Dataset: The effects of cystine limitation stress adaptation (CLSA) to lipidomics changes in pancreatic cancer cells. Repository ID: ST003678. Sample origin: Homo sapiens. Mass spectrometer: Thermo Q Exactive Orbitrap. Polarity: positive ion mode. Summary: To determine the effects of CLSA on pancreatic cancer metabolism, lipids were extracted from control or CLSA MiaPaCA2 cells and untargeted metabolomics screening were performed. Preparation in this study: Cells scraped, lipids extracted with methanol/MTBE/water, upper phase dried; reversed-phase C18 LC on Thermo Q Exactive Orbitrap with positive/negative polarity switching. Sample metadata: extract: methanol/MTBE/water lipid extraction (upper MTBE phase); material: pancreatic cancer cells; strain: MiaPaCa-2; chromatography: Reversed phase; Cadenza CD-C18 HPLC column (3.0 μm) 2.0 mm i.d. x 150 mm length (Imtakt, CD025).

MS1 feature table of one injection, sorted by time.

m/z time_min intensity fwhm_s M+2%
577.519 19.33 2.0e6 8 -
812.545 19.36 3.8e6 11 -
192.146 19.40 1.6e6 7 -
217.107 19.40 6.6e5 31 -
766.534 19.42 5.3e6 7 -
736.512 19.42 2.2e6 7 -
184.073 19.46 1.4e6 7 -
329.005 19.46 5.4e5 26 -
718.509 19.49 2.5e6 13 -
608.525 19.49 2.2e6 9 -
684.203 19.49 1.7e6 8 -
740.546 19.52 2.2e6 11 -
179.642 19.52 1.3e6 8 -
746.512 19.57 1.8e6 8 -
825.649 19.57 1.6e6 10 -
781.591 19.57 1.2e6 17 -
171.149 19.60 1.1e6 44 -
772.528 19.60 1.0e6 13 -
392.228 19.60 1.0e6 17 -
792.589 19.63 3.5e6 10 -
700.527 19.63 2.7e6 14 -
733.556 19.63 1.9e6 17 -
306.191 19.63 9.3e5 30 -
730.574 19.68 4.6e6 12 -
780.554 19.68 4.3e6 17 -
378.212 19.68 3.0e6 33 -
334.186 19.68 2.4e6 28 -
155.154 19.68 2.2e6 33 -
846.636 19.68 2.2e6 13 -
170.154 19.68 2.2e6 27 -
184.170 19.68 1.9e6 27 -
419.316 19.68 8.0e5 19 -
144.175 19.74 4.5e6 32 -
172.206 19.74 3.0e6 19 -
158.190 19.74 2.9e6 24 -
198.185 19.74 2.2e6 21 -
153.139 19.74 1.6e6 13 -
212.201 19.74 1.5e6 15 -
156.138 19.74 1.5e6 25 -
888.648 19.74 1.4e6 15 -
634.541 19.74 1.3e6 17 -
226.217 19.74 1.0e6 11 -
192.138 19.74 9.8e5 46 -
336.202 19.74 8.5e5 26 -
197.201 19.74 8.5e5 18 -
295.210 19.74 8.3e5 38 -
462.307 19.74 8.1e5 17 -
418.280 19.74 8.1e5 13 -
436.254 19.74 6.0e5 11 -
404.264 19.74 4.4e5 11 -
344.243 19.74 4.2e5 14 -
818.570 19.78 4.4e6 12 -
764.559 19.78 2.3e6 12 -
362.217 19.78 2.2e6 17 -
678.507 19.78 1.8e6 10 -
204.123 19.78 1.3e6 17 -
304.175 19.78 1.0e6 10 -
702.543 19.81 3.4e6 11 -
808.620 19.81 2.6e6 17 -
363.253 19.81 1.8e6 21 -
290.160 19.81 1.3e6 28 -
169.086 19.81 1.3e6 24 -
234.134 19.81 1.2e6 26 -
221.117 19.85 1.5e6 22 -
827.664 19.85 1.4e6 9 -
639.640 19.88 4.2e6 9 -
640.644 19.88 3.0e6 11 -
756.591 19.88 1.9e6 11 -
756.554 19.88 1.5e6 7 -
706.575 19.93 5.1e6 11 -
1324.112 19.93 5.0e6 8 -
196.648 19.96 2.9e6 11 -
808.583 19.96 2.7e6 14 -
787.300 19.96 2.0e6 11 -
768.554 19.99 5.9e6 13 -
785.884 19.99 2.4e6 9 -
906.606 20.01 5.8e6 9 -
692.523 20.07 2.8e6 22 -
759.915 20.10 4.7e6 10 -
771.575 20.10 3.7e6 14 -
676.528 20.10 3.6e6 12 -
700.527 20.10 2.5e6 8 -
760.698 20.10 2.3e6 13 -
762.554 20.10 1.4e6 10 -
190.144 20.13 5.4e6 13 -
760.493 20.13 4.6e6 12 -
190.395 20.13 2.6e6 11 -
704.559 20.16 3.4e6 12 -
184.073 20.16 2.7e6 14 -
861.705 20.16 1.2e6 14 -
782.567 20.19 3.7e6 12 -
772.077 20.19 2.8e6 11 -
818.606 20.22 3.2e6 8 -
782.606 20.24 5.7e6 12 -
764.560 20.24 2.9e6 22 -
758.569 20.24 1.0e6 17 -
794.606 20.28 4.8e6 10 -
734.515 20.28 4.7e6 10 -
183.641 20.28 3.6e6 8 -
808.621 20.28 1.9e6 12 -
